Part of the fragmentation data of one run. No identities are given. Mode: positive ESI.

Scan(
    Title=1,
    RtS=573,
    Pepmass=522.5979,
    mass_to_charge=[162.9451, 259.1861, 276.9258, 384.2963, 416.8647, 463.1971, 480.5214, 519.2689, 520.3261, 522.6010],
    ab=[8, 12, 8, 8, 11, 8, 15, 9, 8, 100]
)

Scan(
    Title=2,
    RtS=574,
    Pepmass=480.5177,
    mass_to_charge=[141.9597, 158.9641, 226.1801, 231.9348, 256.2617, 283.2843, 344.2234, 441.2938, 478.5319, 480.5151],
    ab=[18, 16, 17, 19, 32, 17, 18, 17, 19, 100]
)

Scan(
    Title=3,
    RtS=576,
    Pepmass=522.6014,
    mass_to_charge=[163.0696, 220.1656, 357.2419, 362.8535, 480.5050, 481.5318, 484.3922, 493.7846, 520.2852, 522.6000],
    ab=[10, 9, 12, 9, 11, 8, 8, 8, 9, 100]
)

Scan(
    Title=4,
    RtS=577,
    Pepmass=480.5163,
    mass_to_charge=[140.9585, 197.1946, 226.9530, 230.9304, 304.8463, 326.3322, 376.2550, 409.3087, 442.2919, 480.5186],
    ab=[11, 12, 10, 9, 9, 9, 11, 9, 11, 100]
)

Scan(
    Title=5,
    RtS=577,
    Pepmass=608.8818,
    mass_to_charge=[127.1467, 130.1602, 158.9636, 191.0995, 200.9536, 226.9529, 251.2410, 265.9648, 270.9845, 381.1815],
    ab=[21, 19, 16, 17, 100, 29, 16, 16, 17, 21]
)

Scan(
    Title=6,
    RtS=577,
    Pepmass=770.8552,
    mass_to_charge=[164.0089, 184.0740, 185.0760, 226.9529, 362.9307, 430.9103, 710.5530, 731.5038, 768.4921, 768.6007],
    ab=[20, 100, 11, 35, 15, 12, 9, 7, 8, 13]
)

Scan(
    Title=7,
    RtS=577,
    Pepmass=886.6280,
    mass_to_charge=[225.1068, 226.9523, 256.0334, 283.0208, 384.3041, 413.8955, 751.2516, 824.5526, 884.6017, 886.6299],
    ab=[9, 15, 8, 15, 8, 9, 8, 8, 14, 100]
)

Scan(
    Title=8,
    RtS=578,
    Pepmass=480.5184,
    mass_to_charge=[97.1045, 105.0357, 230.9309, 256.2619, 315.1550, 404.7836, 447.2572, 478.2255, 478.5420, 480.5175],
    ab=[12, 13, 10, 15, 12, 12, 11, 12, 11, 100]
)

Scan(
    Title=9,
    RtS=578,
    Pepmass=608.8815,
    mass_to_charge=[130.1625, 200.9541, 226.9615, 265.9615, 336.9301, 337.2764, 337.9434, 410.8846, 597.4945, 606.4390],
    ab=[38, 100, 30, 38, 43, 36, 30, 32, 34, 52]
)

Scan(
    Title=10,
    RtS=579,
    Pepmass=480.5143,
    mass_to_charge=[140.9561, 158.9659, 229.2313, 240.9203, 257.2673, 280.9143, 323.8741, 365.1925, 478.5449, 480.5170],
    ab=[11, 15, 12, 11, 12, 13, 16, 11, 16, 100]
)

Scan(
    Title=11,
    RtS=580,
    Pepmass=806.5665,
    mass_to_charge=[146.9813, 184.0737, 186.0832, 226.9507, 370.1918, 623.4889, 738.5601, 747.5026, 761.5472, 804.5776],
    ab=[42, 100, 40, 48, 35, 35, 39, 67, 36, 42]
)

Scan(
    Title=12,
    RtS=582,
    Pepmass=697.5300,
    mass_to_charge=[311.2553, 337.2787, 385.3009, 483.3372, 510.3416, 514.4628, 515.4589, 638.4593, 639.4631, 697.5274],
    ab=[26, 76, 38, 24, 24, 70, 43, 100, 54, 52]
)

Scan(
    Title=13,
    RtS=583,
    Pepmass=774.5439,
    mass_to_charge=[164.0066, 184.0739, 226.9535, 294.9475, 362.2725, 362.9337, 729.4841, 731.4940, 772.5358, 774.5399],
    ab=[20, 100, 28, 13, 12, 12, 14, 23, 25, 26]
)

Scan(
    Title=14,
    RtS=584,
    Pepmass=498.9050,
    mass_to_charge=[151.1257, 158.9648, 160.9721, 195.1069, 226.9532, 227.0219, 227.9590, 277.0947, 496.5444, 497.1647],
    ab=[13, 100, 13, 16, 67, 18, 13, 13, 18, 14]
)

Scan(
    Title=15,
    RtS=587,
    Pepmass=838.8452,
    mass_to_charge=[146.9830, 184.0763, 226.9502, 362.9274, 420.8563, 430.9157, 566.8969, 770.4944, 770.5262, 836.6215],
    ab=[54, 50, 66, 100, 34, 81, 40, 51, 46, 75]
)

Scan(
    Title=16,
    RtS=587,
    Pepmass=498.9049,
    mass_to_charge=[158.9646, 176.9763, 184.0754, 226.9543, 296.3411, 322.8698, 369.2045, 437.2212, 437.3044, 496.5392],
    ab=[100, 14, 14, 79, 16, 17, 13, 15, 13, 16]
)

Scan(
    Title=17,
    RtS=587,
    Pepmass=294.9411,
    mass_to_charge=[90.9771, 135.0808, 158.9609, 252.1314, 252.1630, 267.1280, 283.1302],
    ab=[35, 54, 100, 56, 47, 55, 45]
)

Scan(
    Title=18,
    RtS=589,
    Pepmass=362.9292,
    mass_to_charge=[90.9771, 111.0823, 128.1067, 158.9664, 159.9662, 226.9509, 301.8826, 348.1745, 350.1901, 361.2192],
    ab=[30, 63, 38, 100, 36, 61, 27, 29, 32, 32]
)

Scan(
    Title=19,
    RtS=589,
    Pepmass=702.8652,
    mass_to_charge=[158.9651, 184.0739, 226.9532, 279.2735, 337.2768, 338.2804, 339.2924, 340.2929, 362.9328, 364.2624],
    ab=[28, 67, 96, 28, 96, 31, 100, 29, 38, 58]
)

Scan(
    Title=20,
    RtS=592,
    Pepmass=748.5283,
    mass_to_charge=[164.0099, 184.0738, 200.9540, 361.2734, 466.5356, 605.5607, 705.4901, 706.4878, 746.5178, 748.5215],
    ab=[41, 100, 24, 30, 30, 31, 44, 29, 28, 43]
)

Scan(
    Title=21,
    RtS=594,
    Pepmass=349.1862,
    mass_to_charge=[129.9832, 164.9327, 189.0362, 197.9667, 347.2133, 349.1844],
    ab=[17, 20, 2, 27, 19, 100]
)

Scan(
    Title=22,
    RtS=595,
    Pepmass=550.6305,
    mass_to_charge=[158.9697, 235.1508, 300.9066, 320.8618, 327.2352, 340.9265, 357.9080, 548.2751, 548.6013, 550.6270],
    ab=[11, 12, 11, 11, 11, 13, 13, 13, 13, 100]
)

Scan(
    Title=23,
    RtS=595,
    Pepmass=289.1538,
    mass_to_charge=[110.9963, 151.1257, 200.9291, 262.1519, 275.0379],
    ab=[87, 100, 98, 83, 74]
)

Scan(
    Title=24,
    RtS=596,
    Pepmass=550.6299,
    mass_to_charge=[142.9288, 150.1267, 162.9418, 230.9317, 262.2550, 298.9265, 308.9254, 320.8547, 525.3546, 550.6310],
    ab=[9, 15, 11, 12, 10, 10, 9, 9, 14, 100]
)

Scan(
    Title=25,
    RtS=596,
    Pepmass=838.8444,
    mass_to_charge=[226.9505, 294.9435, 362.9284, 363.9361, 430.9162, 431.9048, 769.5951, 770.5154, 771.5126, 836.6125],
    ab=[84, 67, 95, 58, 100, 42, 42, 45, 48, 72]
)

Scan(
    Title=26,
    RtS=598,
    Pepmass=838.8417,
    mass_to_charge=[158.9634, 226.9546, 362.9308, 363.9272, 430.9143, 566.9079, 755.4960, 770.4957, 771.4928, 836.6320],
    ab=[67, 89, 85, 45, 100, 41, 40, 78, 51, 40]
)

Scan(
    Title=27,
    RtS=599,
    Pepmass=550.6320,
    mass_to_charge=[134.0211, 150.1250, 186.0817, 226.9439, 230.9300, 235.1325, 296.3308, 415.3017, 492.5610, 550.6284],
    ab=[6, 10, 6, 6, 8, 7, 6, 6, 7, 100]
)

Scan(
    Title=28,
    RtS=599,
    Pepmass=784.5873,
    mass_to_charge=[183.0905, 184.0754, 185.0774, 226.9497, 378.9216, 391.3195, 398.8911, 600.9437, 725.4880, 782.5799],
    ab=[13, 100, 7, 8, 9, 8, 7, 6, 6, 7]
)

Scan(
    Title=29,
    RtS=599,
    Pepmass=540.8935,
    mass_to_charge=[129.9900, 135.0060, 200.9550, 251.0865, 270.9866, 339.2969, 380.3254, 537.6044, 538.5922, 538.6283],
    ab=[31, 51, 100, 26, 44, 26, 34, 41, 52, 32]
)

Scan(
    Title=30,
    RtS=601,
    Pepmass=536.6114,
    mass_to_charge=[129.9903, 135.0034, 197.9751, 198.9620, 200.9521, 218.9270, 295.2355, 346.3461, 497.5064, 536.6053],
    ab=[29, 14, 14, 15, 19, 15, 15, 17, 16, 100]
)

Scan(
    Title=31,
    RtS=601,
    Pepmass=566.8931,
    mass_to_charge=[153.1287, 158.9653, 158.9885, 226.9545, 227.9462, 300.9048, 310.3201, 322.8613, 362.9341, 390.8534],
    ab=[6, 32, 5, 100, 6, 5, 10, 6, 5, 5]
)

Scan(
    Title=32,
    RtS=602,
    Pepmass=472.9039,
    mass_to_charge=[135.0056, 153.0130, 191.1133, 200.9482, 296.1629, 339.8360, 349.1667, 405.1560, 470.3778, 471.3478],
    ab=[37, 38, 46, 100, 73, 37, 36, 40, 39, 39]
)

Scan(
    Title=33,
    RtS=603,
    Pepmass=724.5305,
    mass_to_charge=[164.0084, 337.2758, 559.5064, 664.4730, 679.4690, 680.4717, 681.4832, 682.5134, 722.5086, 724.5226],
    ab=[100, 54, 30, 54, 50, 35, 37, 33, 41, 46]
)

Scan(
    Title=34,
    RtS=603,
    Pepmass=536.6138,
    mass_to_charge=[129.9845, 158.9626, 195.0596, 270.3226, 275.1601, 298.9144, 331.3160, 341.3088, 380.3466, 536.6142],
    ab=[14, 11, 11, 13, 15, 11, 12, 12, 12, 100]
)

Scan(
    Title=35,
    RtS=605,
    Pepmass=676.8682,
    mass_to_charge=[133.0897, 158.9671, 184.0748, 200.9519, 226.9542, 265.9693, 336.9298, 356.8771, 521.2492, 524.2467],
    ab=[19, 18, 100, 86, 39, 18, 39, 20, 18, 19]
)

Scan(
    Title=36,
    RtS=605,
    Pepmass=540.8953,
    mass_to_charge=[121.0611, 129.9922, 135.0049, 198.9648, 200.9557, 264.2668, 380.3388, 537.6163, 538.3987, 538.5869],
    ab=[21, 15, 17, 16, 100, 15, 22, 39, 19, 23]
)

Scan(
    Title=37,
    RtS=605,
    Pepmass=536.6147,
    mass_to_charge=[129.9873, 137.0564, 158.9686, 222.9026, 265.1443, 380.3504, 390.2219, 446.9122, 504.3214, 536.6135],
    ab=[22, 11, 9, 8, 8, 9, 10, 8, 8, 100]
)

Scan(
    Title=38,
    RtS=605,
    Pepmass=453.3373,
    mass_to_charge=[121.0633, 187.0383, 188.0426, 197.0884, 205.0547, 300.8894, 301.1396, 386.2143, 386.2847, 438.3205],
    ab=[10, 100, 17, 14, 12, 11, 10, 11, 12, 10]
)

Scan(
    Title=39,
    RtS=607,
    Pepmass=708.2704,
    mass_to_charge=[158.9644, 184.0737, 226.9499, 339.2797, 415.0787, 564.5222, 667.2430, 668.2430, 669.2345, 670.2383],
    ab=[13, 10, 16, 9, 10, 13, 100, 48, 40, 18]
)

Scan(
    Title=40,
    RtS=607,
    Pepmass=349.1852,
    mass_to_charge=[137.1216, 175.0251, 181.0824, 184.0673, 191.1491, 262.2486, 282.2234, 288.2703, 319.1458, 346.1906],
    ab=[84, 100, 59, 26, 74, 79, 87, 62, 95, 31]
)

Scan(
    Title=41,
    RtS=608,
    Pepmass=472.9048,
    mass_to_charge=[129.9869, 135.0000, 163.0010, 171.0901, 200.9548, 322.8756, 339.1540, 380.4242, 470.4857, 471.3385],
    ab=[60, 31, 33, 35, 100, 31, 32, 31, 43, 86]
)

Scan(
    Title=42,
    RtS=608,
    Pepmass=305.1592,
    mass_to_charge=[91.0549, 168.9570, 171.1161, 212.2358, 213.2341, 247.0849],
    ab=[100, 21, 89, 83, 70, 68]
)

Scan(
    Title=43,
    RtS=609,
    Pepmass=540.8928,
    mass_to_charge=[123.0399, 129.9898, 135.0050, 197.9751, 200.9534, 240.0654, 470.3389, 537.5764, 538.6050, 538.6240],
    ab=[14, 16, 24, 27, 100, 13, 15, 20, 14, 21]
)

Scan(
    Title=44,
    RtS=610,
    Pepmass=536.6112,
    mass_to_charge=[226.9570, 241.9129, 265.9589, 267.2712, 282.2802, 284.2867, 292.1522, 409.1799, 497.2790, 536.6134],
    ab=[16, 14, 20, 16, 14, 14, 14, 16, 15, 100]
)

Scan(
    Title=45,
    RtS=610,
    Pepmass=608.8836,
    mass_to_charge=[179.0661, 200.9520, 202.9569, 202.9994, 226.9506, 269.0735, 277.1776, 281.3014, 336.9219, 338.0700],
    ab=[24, 100, 27, 24, 41, 24, 23, 22, 38, 23]
)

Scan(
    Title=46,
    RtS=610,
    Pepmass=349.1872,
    mass_to_charge=[172.9538, 175.0356, 256.2946, 261.1443, 262.2550, 296.0944, 331.2110, 349.1863],
    ab=[16, 28, 25, 16, 25, 30, 29, 100]
)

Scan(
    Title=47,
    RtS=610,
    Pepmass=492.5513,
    mass_to_charge=[123.1172, 226.9554, 242.2907, 245.1865, 250.1602, 254.2976, 280.9123, 348.9014, 352.8618, 492.5587],
    ab=[17, 18, 16, 17, 17, 17, 18, 18, 19, 100]
)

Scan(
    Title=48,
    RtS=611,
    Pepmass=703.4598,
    mass_to_charge=[158.9650, 184.0741, 226.9524, 294.9412, 337.2766, 339.2925, 340.2935, 362.9323, 364.2629, 703.4587],
    ab=[13, 50, 54, 11, 36, 43, 9, 14, 18, 100]
)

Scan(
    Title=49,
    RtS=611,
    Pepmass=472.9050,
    mass_to_charge=[90.9771, 129.9892, 130.9926, 135.0020, 135.0322, 140.1468, 200.9528, 337.1010, 470.4771, 471.3733],
    ab=[27, 32, 34, 67, 27, 28, 100, 28, 27, 28]
)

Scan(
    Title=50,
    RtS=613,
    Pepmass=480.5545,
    mass_to_charge=[136.0842, 140.9608, 228.2831, 242.2767, 307.1650, 327.1416, 343.2308, 407.2137, 440.4564, 480.5512],
    ab=[4, 4, 4, 4, 4, 5, 5, 4, 4, 100]
)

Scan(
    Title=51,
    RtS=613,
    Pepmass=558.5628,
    mass_to_charge=[202.1270, 226.9526, 236.2325, 263.1227, 308.9058, 311.0243, 330.8864, 352.9179, 498.8391, 501.4651],
    ab=[40, 100, 45, 43, 51, 41, 70, 38, 39, 35]
)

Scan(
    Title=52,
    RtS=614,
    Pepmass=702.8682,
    mass_to_charge=[184.0732, 226.9525, 265.2523, 337.2733, 339.2900, 340.2936, 362.9283, 364.2613, 561.5298, 667.2457],
    ab=[72, 100, 9, 18, 34, 10, 17, 13, 10, 15]
)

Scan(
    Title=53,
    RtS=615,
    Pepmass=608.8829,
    mass_to_charge=[129.9877, 158.9624, 200.9527, 226.9544, 234.1235, 265.9686, 279.1093, 280.1199, 336.9281, 606.9056],
    ab=[39, 21, 100, 28, 23, 25, 36, 29, 34, 28]
)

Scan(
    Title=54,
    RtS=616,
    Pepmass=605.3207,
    mass_to_charge=[158.9599, 200.9555, 226.9521, 265.9580, 279.1175, 297.1275, 335.1823, 343.0863, 603.4162, 605.3179],
    ab=[26, 100, 51, 28, 74, 29, 51, 27, 35, 55]
)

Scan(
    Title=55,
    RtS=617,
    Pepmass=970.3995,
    mass_to_charge=[226.9518, 249.1728, 667.2451, 667.7426, 668.2354, 669.2417, 669.7427, 670.1718, 702.8604, 769.8519],
    ab=[28, 32, 95, 71, 100, 40, 80, 32, 28, 28]
)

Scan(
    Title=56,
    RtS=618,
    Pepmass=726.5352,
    mass_to_charge=[111.0430, 119.0863, 120.0898, 129.0559, 135.0803, 164.0096, 339.2911, 413.3240, 681.4766, 682.4838],
    ab=[7, 100, 9, 12, 9, 6, 8, 10, 9, 8]
)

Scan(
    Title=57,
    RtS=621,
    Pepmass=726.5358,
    mass_to_charge=[119.0862, 164.0134, 226.9539, 337.2775, 339.2942, 540.4841, 664.4722, 681.4836, 682.4844, 724.5254],
    ab=[90, 79, 93, 100, 59, 57, 67, 64, 86, 62]
)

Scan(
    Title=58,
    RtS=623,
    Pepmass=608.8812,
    mass_to_charge=[135.0068, 158.9659, 164.0725, 200.9545, 201.0419, 226.9546, 249.1539, 313.2923, 336.9249, 465.5258],
    ab=[12, 19, 12, 100, 14, 33, 13, 13, 21, 13]
)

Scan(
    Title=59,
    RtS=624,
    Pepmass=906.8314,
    mass_to_charge=[158.9643, 226.9484, 326.0626, 362.9266, 430.9150, 498.9073, 566.8995, 725.7592, 757.9323, 893.5386],
    ab=[30, 42, 33, 85, 100, 94, 69, 34, 30, 29]
)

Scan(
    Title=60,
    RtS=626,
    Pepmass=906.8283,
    mass_to_charge=[191.0996, 226.9528, 310.9296, 362.9320, 430.9183, 498.9013, 566.8979, 636.3331, 738.1791, 772.5298],
    ab=[31, 55, 27, 100, 76, 63, 41, 26, 26, 30]
)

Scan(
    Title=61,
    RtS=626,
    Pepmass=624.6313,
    mass_to_charge=[132.9910, 158.9652, 195.0957, 216.9256, 226.9539, 311.3029, 312.2962, 340.3578, 398.8633, 624.6336],
    ab=[15, 26, 15, 34, 21, 33, 22, 34, 16, 100]
)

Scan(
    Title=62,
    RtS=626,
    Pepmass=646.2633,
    mass_to_charge=[179.0687, 235.1447, 239.9636, 282.2802, 282.3086, 285.2674, 398.8753, 410.8725, 578.5051, 646.2573],
    ab=[48, 50, 52, 50, 73, 54, 89, 50, 88, 100]
)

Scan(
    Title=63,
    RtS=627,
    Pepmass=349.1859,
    mass_to_charge=[125.9265, 164.9353, 184.0646, 227.0519, 238.0959, 262.2486, 332.1461, 349.1872],
    ab=[3, 25, 33, 27, 26, 24, 28, 100]
)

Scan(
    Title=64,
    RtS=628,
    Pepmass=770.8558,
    mass_to_charge=[158.9656, 183.0932, 184.0745, 226.9530, 294.9399, 362.9320, 430.9183, 431.9259, 725.5054, 768.5767],
    ab=[32, 34, 78, 100, 29, 63, 25, 24, 18, 22]
)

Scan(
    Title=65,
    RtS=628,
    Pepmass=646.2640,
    mass_to_charge=[135.0091, 200.9545, 226.9494, 269.9883, 441.0623, 496.5303, 513.4666, 578.5093, 586.5170, 642.9267],
    ab=[72, 100, 95, 62, 63, 63, 66, 93, 61, 82]
)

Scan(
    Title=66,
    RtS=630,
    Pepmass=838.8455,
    mass_to_charge=[158.9653, 226.9531, 294.9400, 362.9296, 430.9179, 498.9083, 566.8916, 770.5298, 835.6055, 836.5177],
    ab=[30, 42, 21, 82, 100, 23, 20, 29, 21, 20]
)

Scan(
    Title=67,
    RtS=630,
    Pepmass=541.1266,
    mass_to_charge=[129.9877, 158.9648, 200.9547, 217.1227, 270.9932, 300.2906, 419.0292, 538.5742, 539.3643, 541.1248],
    ab=[24, 16, 79, 14, 16, 13, 14, 16, 18, 100]
)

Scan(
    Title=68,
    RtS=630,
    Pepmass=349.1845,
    mass_to_charge=[230.0607, 249.1099, 331.1567, 347.1688, 347.2059, 349.1861],
    ab=[21, 21, 3, 20, 22, 100]
)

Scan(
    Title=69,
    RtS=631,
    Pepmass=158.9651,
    mass_to_charge=[119.0636, 131.0607, 145.0755, 146.0807, 156.0809],
    ab=[32, 45, 100, 98, 29]
)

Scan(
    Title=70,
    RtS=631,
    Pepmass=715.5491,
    mass_to_charge=[158.9685, 200.9601, 310.9385, 315.1232, 325.2940, 362.9193, 534.8828, 536.8805, 647.5652, 648.5615],
    ab=[10, 14, 11, 11, 11, 10, 12, 11, 100, 37]
)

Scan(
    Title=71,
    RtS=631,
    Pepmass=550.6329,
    mass_to_charge=[136.1074, 151.1428, 158.9684, 200.9601, 226.9519, 254.3008, 264.2777, 310.3473, 510.2865, 550.6320],
    ab=[13, 12, 14, 20, 32, 12, 12, 12, 12, 100]
)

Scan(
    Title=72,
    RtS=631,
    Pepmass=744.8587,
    mass_to_charge=[183.0890, 184.0747, 184.0954, 200.9579, 226.9537, 265.9671, 336.9294, 439.8426, 682.5003, 705.4916],
    ab=[94, 88, 25, 53, 100, 39, 35, 26, 24, 26]
)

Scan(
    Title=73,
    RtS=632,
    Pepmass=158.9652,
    mass_to_charge=[100.0521, 128.0504, 131.0605, 144.0660, 145.0770, 146.0844],
    ab=[42, 23, 48, 41, 51, 100]
)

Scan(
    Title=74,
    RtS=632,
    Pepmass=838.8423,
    mass_to_charge=[158.9648, 226.9529, 294.9424, 362.9277, 363.9295, 430.9162, 431.9149, 498.9030, 659.8151, 835.5961],
    ab=[36, 69, 28, 100, 27, 73, 26, 47, 26, 26]
)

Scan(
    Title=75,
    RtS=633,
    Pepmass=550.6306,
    mass_to_charge=[174.9382, 230.9400, 243.9385, 253.1089, 276.9373, 336.9219, 357.1591, 366.9098, 368.8681, 550.6259],
    ab=[11, 15, 10, 10, 11, 12, 13, 11, 12, 100]
)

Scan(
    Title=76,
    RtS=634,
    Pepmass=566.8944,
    mass_to_charge=[158.9653, 174.1258, 177.0885, 179.1566, 226.9518, 227.9573, 230.9416, 294.9405, 362.9381, 565.3275],
    ab=[36, 7, 6, 6, 100, 11, 8, 9, 7, 6]
)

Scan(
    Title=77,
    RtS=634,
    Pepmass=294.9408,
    mass_to_charge=[90.9763, 158.9643, 159.9687, 179.0661, 191.1106, 226.9519, 234.1296, 235.1081, 250.1161, 293.1362],
    ab=[43, 100, 19, 28, 19, 35, 19, 26, 20, 20]
)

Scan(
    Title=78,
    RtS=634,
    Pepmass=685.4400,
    mass_to_charge=[225.1158, 302.1870, 309.9057, 383.9180, 390.8534, 422.8797, 457.2710, 480.8333, 531.8566, 685.4465],
    ab=[19, 17, 18, 22, 19, 21, 20, 18, 18, 100]
)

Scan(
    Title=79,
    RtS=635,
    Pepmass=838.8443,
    mass_to_charge=[226.9544, 362.9326, 430.9207, 431.9246, 498.9072, 531.2968, 571.2711, 647.9069, 654.1274, 772.5350],
    ab=[48, 36, 100, 24, 39, 19, 21, 19, 20, 25]
)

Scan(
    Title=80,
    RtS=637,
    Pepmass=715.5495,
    mass_to_charge=[135.0021, 226.9561, 362.9331, 398.8792, 498.9680, 508.2487, 510.8318, 647.5605, 648.5638, 649.5718],
    ab=[16, 44, 22, 20, 16, 14, 15, 100, 40, 45]
)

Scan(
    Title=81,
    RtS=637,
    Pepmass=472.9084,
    mass_to_charge=[135.0038, 137.0611, 147.9957, 200.9573, 204.0244, 209.1100, 226.9507, 336.9256, 346.1424, 471.3263],
    ab=[21, 24, 22, 100, 20, 22, 32, 25, 20, 20]
)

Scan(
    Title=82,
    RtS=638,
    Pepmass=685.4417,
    mass_to_charge=[195.0902, 213.1092, 226.9503, 255.9379, 299.1089, 349.8290, 535.3644, 587.4091, 682.5887, 685.4440],
    ab=[13, 15, 27, 19, 16, 12, 12, 13, 13, 100]
)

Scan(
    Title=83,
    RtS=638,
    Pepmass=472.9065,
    mass_to_charge=[159.9662, 200.9528, 224.0987, 267.1215, 268.9690, 270.9850, 335.0432, 335.1926, 336.9270, 342.1513],
    ab=[17, 100, 18, 16, 17, 29, 18, 19, 18, 17]
)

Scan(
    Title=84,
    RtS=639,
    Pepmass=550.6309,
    mass_to_charge=[123.0444, 137.0587, 141.9597, 153.0549, 158.9634, 226.9480, 248.2437, 305.1418, 548.4941, 550.6334],
    ab=[17, 18, 16, 15, 17, 16, 19, 16, 17, 100]
)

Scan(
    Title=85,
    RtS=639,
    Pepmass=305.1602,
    mass_to_charge=[84.0963, 95.0867, 155.0731, 212.2472, 213.2549, 234.1235, 275.1601, 290.1745, 305.1615],
    ab=[47, 46, 48, 25, 28, 30, 36, 45, 100]
)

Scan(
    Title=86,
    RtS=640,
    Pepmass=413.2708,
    mass_to_charge=[150.1274, 162.9045, 162.9350, 230.1211, 237.1479, 301.1431, 321.1328, 356.1443, 373.1385, 411.3245],
    ab=[100, 22, 45, 20, 26, 25, 31, 27, 23, 28]
)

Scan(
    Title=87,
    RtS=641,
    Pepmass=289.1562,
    mass_to_charge=[151.1225, 193.1188, 207.1891, 232.9829, 246.1254, 249.1445, 250.1728, 262.1487, 267.0435, 277.1544],
    ab=[100, 51, 45, 39, 46, 42, 53, 56, 48, 54]
)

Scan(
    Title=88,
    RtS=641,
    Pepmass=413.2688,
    mass_to_charge=[150.1278, 171.0042, 177.1272, 343.2087, 349.3229, 358.9743, 364.1550, 371.1727, 397.1758, 410.4410],
    ab=[100, 34, 27, 26, 36, 25, 32, 37, 26, 28]
)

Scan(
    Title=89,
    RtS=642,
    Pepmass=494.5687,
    mass_to_charge=[158.9660, 284.3303, 305.9036, 311.1507, 352.1183, 454.3435, 463.2999, 463.7927, 475.2159, 494.5706],
    ab=[4, 5, 4, 3, 4, 4, 4, 4, 4, 100]
)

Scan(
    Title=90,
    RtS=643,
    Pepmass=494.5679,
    mass_to_charge=[109.1027, 187.0386, 209.0813, 242.2912, 256.3041, 270.3173, 357.1573, 379.7413, 384.3354, 494.5692],
    ab=[4, 3, 4, 3, 3, 4, 4, 3, 3, 100]
)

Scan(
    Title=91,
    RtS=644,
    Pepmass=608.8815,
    mass_to_charge=[129.9869, 135.0037, 158.9609, 200.9534, 226.9527, 270.9777, 283.2622, 293.2112, 336.9355, 362.8573],
    ab=[18, 25, 43, 100, 31, 31, 22, 15, 22, 17]
)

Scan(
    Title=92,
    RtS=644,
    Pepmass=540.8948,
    mass_to_charge=[135.0062, 150.1316, 158.9659, 200.9534, 226.9560, 296.1595, 350.2423, 493.5547, 538.6007, 539.3721],
    ab=[42, 28, 35, 100, 42, 29, 29, 29, 35, 28]
)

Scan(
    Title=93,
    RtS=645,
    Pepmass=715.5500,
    mass_to_charge=[151.1282, 200.9583, 226.9486, 242.9280, 294.9346, 513.3854, 647.5652, 648.5602, 649.5754, 713.4517],
    ab=[7, 13, 10, 11, 8, 7, 100, 53, 16, 9]
)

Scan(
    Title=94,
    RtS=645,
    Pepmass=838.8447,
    mass_to_charge=[163.1535, 226.9506, 362.9313, 430.9187, 431.9227, 498.9047, 566.9109, 652.3115, 658.9106, 770.5283],
    ab=[11, 73, 37, 100, 18, 24, 16, 12, 11, 15]
)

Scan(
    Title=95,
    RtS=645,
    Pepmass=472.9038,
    mass_to_charge=[132.9853, 200.9537, 226.9534, 265.9626, 270.9766, 368.8757, 408.8821, 471.1810, 471.3304, 471.3652],
    ab=[33, 100, 31, 43, 31, 31, 31, 38, 78, 33]
)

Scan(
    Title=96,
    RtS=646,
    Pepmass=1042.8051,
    mass_to_charge=[226.9549, 420.8767, 430.9236, 494.5456, 566.8880, 611.9169, 634.8801, 648.5748, 702.8682, 890.2696],
    ab=[69, 47, 78, 52, 100, 46, 100, 50, 51, 52]
)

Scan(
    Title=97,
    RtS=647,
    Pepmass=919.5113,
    mass_to_charge=[226.9524, 226.9849, 294.9391, 430.9279, 494.5735, 580.8338, 688.7015, 717.4282, 853.2347, 916.5847],
    ab=[62, 19, 100, 30, 18, 16, 22, 16, 18, 21]
)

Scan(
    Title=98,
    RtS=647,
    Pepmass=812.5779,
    mass_to_charge=[150.1289, 151.1317, 226.9496, 469.9292, 472.9023, 632.3081, 647.5713, 808.5755, 809.5912, 810.6008],
    ab=[100, 67, 34, 51, 52, 35, 40, 34, 38, 55]
)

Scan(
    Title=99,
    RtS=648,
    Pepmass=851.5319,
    mass_to_charge=[176.0271, 184.0745, 226.9522, 318.1085, 362.9382, 446.8924, 446.9374, 494.5734, 540.8768, 602.8480],
    ab=[22, 25, 100, 25, 42, 30, 24, 32, 25, 23]
)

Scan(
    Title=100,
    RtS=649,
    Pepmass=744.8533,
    mass_to_charge=[183.0902, 184.0746, 200.9528, 226.9542, 265.9633, 270.9809, 336.9313, 362.9230, 404.9165, 406.9406],
    ab=[68, 65, 100, 33, 43, 38, 64, 32, 33, 31]
)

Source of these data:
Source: Homo sapiens
MS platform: maXis
Extract: ethyl acetate then methanol
Material: sputum
Clinical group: cystic fibrosis
Method: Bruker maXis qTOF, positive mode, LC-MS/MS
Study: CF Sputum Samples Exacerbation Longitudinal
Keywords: cystic fibrosis, sputum
